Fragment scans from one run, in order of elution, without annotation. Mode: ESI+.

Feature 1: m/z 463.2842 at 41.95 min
m/z	134.099	140.148	216.140	265.113	291.117	294.193	310.985	355.227	359.184	361.234	391.258	392.258	395.297	432.281	460.370	460.822	461.337	463.282
Height	39	39	100	42	44	51	48	42	41	42	47	41	39	39	47	42	47	93

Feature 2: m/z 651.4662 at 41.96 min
m/z	146.113	203.179	223.104	250.180	294.210	301.204	313.224	349.157	449.286	511.357	513.216	514.257	603.251	611.348	630.134	648.443	648.552	649.442
Height	87	41	48	45	43	55	46	46	46	41	65	46	42	49	41	100	46	62

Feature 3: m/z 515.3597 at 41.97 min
m/z	130.163	135.082	197.106	202.127	203.125	218.154	220.170	221.133	298.210	302.213	438.304	448.273	453.152	494.426	494.749	513.350	513.436	515.357
Height	4	4	4	6	5	4	4	5	5	4	4	5	4	5	4	9	6	100

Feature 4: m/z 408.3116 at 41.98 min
m/z	97.911	122.062	150.087	167.085	178.119	184.071	192.134	206.150	221.175	221.204	222.174	236.166	248.162	250.178	266.173	363.304	371.175	405.292
Height	13	12	12	13	12	25	26	14	89	15	20	22	20	100	50	13	18	33

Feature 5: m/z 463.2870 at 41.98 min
m/z	108.087	128.034	146.060	177.088	184.071	202.128	229.143	265.087	325.221	356.227	357.174	375.244	382.997	451.223	460.779	460.814	461.329	461.403
Height	64	59	55	61	86	75	99	65	58	54	65	58	62	55	59	72	100	62

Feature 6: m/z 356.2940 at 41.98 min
m/z	50.032	81.882	112.056	114.078	128.108	145.841	146.108	240.918	285.155	315.290	316.807	331.310	334.202	346.930	347.746	354.225	356.294
Height	22	23	25	21	18	17	29	20	30	25	11	53	20	4	34	20	100

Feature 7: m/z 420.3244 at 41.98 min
m/z	110.059	129.981	132.987	141.103	175.111	199.105	271.007	281.212	314.213	339.187	340.360	342.260	347.164	348.321	349.179	363.229	417.329	418.407
Height	64	62	90	90	66	76	76	59	100	60	81	76	72	55	67	53	98	78

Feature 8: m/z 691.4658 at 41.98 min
m/z	106.064	136.118	195.101	226.954	307.170	317.210	349.160	391.262	407.212	467.434	535.370	541.536	554.338	651.374	687.451	689.431	689.515	691.468
Height	25	26	34	33	24	29	28	34	24	34	27	26	26	28	24	38	100	90

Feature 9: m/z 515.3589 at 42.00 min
m/z	137.057	145.090	188.106	221.275	222.118	234.159	243.934	284.138	365.796	370.241	377.247	387.304	445.156	471.299	479.944	512.770	513.350	515.354
Height	7	7	8	8	7	7	8	7	7	7	7	7	7	9	7	8	9	100

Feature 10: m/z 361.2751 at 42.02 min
m/z	104.965	148.980	158.970	192.107	226.952	240.137	277.181	291.049	308.864	317.221	319.261	320.197	335.319	343.700	345.330	358.269	359.316	361.271
Height	7	6	8	7	14	8	8	9	6	6	7	6	7	9	6	6	6	100

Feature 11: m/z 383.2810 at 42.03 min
m/z	89.073	98.019	139.842	246.182	282.274	309.168	325.328	339.352	340.041	345.129	363.316	367.033	380.286	381.213	381.263	381.294	381.341	383.277
Height	20	16	14	17	19	21	28	23	24	21	24	17	21	18	21	17	16	100

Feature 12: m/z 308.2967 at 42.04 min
m/z	89.052	110.914	119.086	156.138	156.193	157.144	162.967	168.975	169.125	184.163	224.142	230.213	238.221	248.826	257.057	266.053	296.199	308.297
Height	23	22	23	30	36	35	31	23	21	23	25	27	27	31	30	21	20	100

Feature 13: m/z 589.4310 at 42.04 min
m/z	176.076	202.117	239.091	294.224	318.214	326.236	489.323	492.209	524.643	533.242	554.380	585.042	585.740	586.523	587.418	587.505	587.524	589.426
Height	9	12	9	13	9	9	10	10	9	14	11	12	16	9	31	10	10	100

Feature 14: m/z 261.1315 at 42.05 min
m/z	81.987	105.067	116.970	231.113	235.143	244.208	247.125	248.141	259.142	261.131
Height	18	11	14	17	4	13	19	15	20	100

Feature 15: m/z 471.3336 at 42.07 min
m/z	116.055	121.010	129.986	134.060	171.019	172.119	186.084	223.125	265.985	320.072	373.447	399.357	413.365	425.323	425.401	455.229	469.328	471.330
Height	6	5	5	4	5	9	6	5	6	5	5	6	5	5	5	5	10	100

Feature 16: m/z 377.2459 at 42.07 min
m/z	125.009	141.089	175.037	184.079	277.148	305.128	308.297	309.289	315.177	321.165	322.225	332.303	339.161	349.183	375.175	375.214	375.293	377.245
Height	17	19	14	29	15	12	26	16	19	21	22	10	15	12	15	16	30	100

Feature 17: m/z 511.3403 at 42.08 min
m/z	142.933	188.076	202.127	220.134	225.135	234.154	282.279	299.219	300.228	340.272	377.241	403.194	412.276	494.374	495.342	496.341	509.344	511.337
Height	41	54	54	40	40	42	52	53	49	55	100	42	43	41	40	50	100	95

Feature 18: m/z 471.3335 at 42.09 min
m/z	121.013	129.988	134.074	147.124	158.965	172.118	216.795	265.970	347.716	403.241	405.299	408.289	455.233	467.855	468.216	469.241	469.382	471.329
Height	5	5	8	5	6	6	6	7	6	5	6	6	5	5	6	6	12	100

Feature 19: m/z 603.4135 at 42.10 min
m/z	123.080	188.038	195.098	197.987	200.038	216.057	235.085	235.213	375.178	419.188	430.300	536.457	600.414	600.448	601.383	601.463	601.527	603.407
Height	20	23	17	16	21	17	17	21	17	18	18	22	20	31	33	45	23	100

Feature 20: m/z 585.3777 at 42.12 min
m/z	142.947	166.053	169.055	195.060	220.132	286.864	406.231	550.287	552.337	571.402	571.526	582.371	582.401	582.859	582.899	583.390	583.436	585.378
Height	22	100	22	20	27	30	21	23	26	23	27	42	22	27	48	36	31	59

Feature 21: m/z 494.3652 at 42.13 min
m/z	133.099	188.111	201.113	202.139	214.124	216.137	234.154	258.187	322.239	348.302	357.246	369.233	403.250	447.248	454.258	492.285	492.351	494.365
Height	34	68	47	38	42	42	46	60	36	38	40	43	37	41	51	51	38	100

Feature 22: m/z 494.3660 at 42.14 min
m/z	122.025	189.111	202.123	216.137	217.135	217.158	226.960	234.153	268.303	319.219	361.273	369.243	421.182	447.295	451.298	456.321	491.277	494.363
Height	37	78	38	66	57	39	35	52	40	42	35	40	40	37	39	42	53	100

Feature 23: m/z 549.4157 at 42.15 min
m/z	137.060	160.037	179.073	203.065	216.140	234.113	319.148	338.243	417.366	418.388	484.241	518.832	546.352	546.412	546.864	547.395	547.474	549.416
Height	74	41	42	43	43	45	41	54	100	49	53	42	49	81	79	48	50	79

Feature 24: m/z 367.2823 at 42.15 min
m/z	125.023	142.947	163.107	178.098	181.064	202.120	224.202	227.031	228.135	242.263	261.071	311.291	324.321	325.016	355.440	359.105	365.113	365.147
Height	66	82	75	62	52	61	52	56	54	51	59	66	100	70	56	63	62	55

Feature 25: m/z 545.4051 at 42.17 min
m/z	123.038	127.113	137.058	138.062	197.017	225.249	249.200	258.177	335.228	339.224	371.164	381.780	417.370	499.201	529.377	543.369	543.473	545.403
Height	15	15	32	14	16	14	14	15	16	14	15	14	26	14	14	26	14	100

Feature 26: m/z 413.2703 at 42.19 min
m/z	161.033	175.082	193.117	207.224	247.057	301.141	301.204	303.216	339.304	345.250	371.204	372.152	372.173	373.174	383.305	397.328	411.116	411.302
Height	51	59	53	63	67	100	55	62	55	59	53	55	51	54	61	55	50	91

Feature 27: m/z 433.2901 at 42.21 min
m/z	153.109	156.136	158.961	159.100	188.107	211.116	226.954	231.150	288.169	374.201	375.211	389.221	390.237	417.247	425.438	430.332	431.309	433.286
Height	18	15	15	15	26	16	41	15	17	15	18	56	25	16	18	29	28	100

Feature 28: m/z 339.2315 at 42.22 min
m/z	95.084	107.087	133.102	171.094	182.201	225.019	235.088	246.226	250.152	280.199	281.109	288.071	309.150	324.166	334.882	336.679	337.226	337.270
Height	87	88	96	96	90	79	85	90	71	65	69	75	67	90	67	63	87	100

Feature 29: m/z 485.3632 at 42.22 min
m/z	121.100	123.113	143.116	167.016	174.020	215.085	259.130	265.087	272.929	376.439	378.251	390.287	415.191	443.309	482.262	482.321	483.307	483.362
Height	60	69	62	52	57	51	61	53	61	53	66	56	51	60	51	61	65	100

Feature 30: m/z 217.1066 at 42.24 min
m/z	131.072	139.048	145.079	159.088	164.994	177.101	181.879	185.117	186.128	187.120	188.101	189.119	191.108	215.117	217.106
Height	24	22	22	14	24	12	11	20	5	13	20	18	25	20	100

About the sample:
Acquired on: maXis
Run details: run type: medium control; material: plant feed; dose: 8 mg per 100 uL
Title: Autism MIA mouse model 20140808
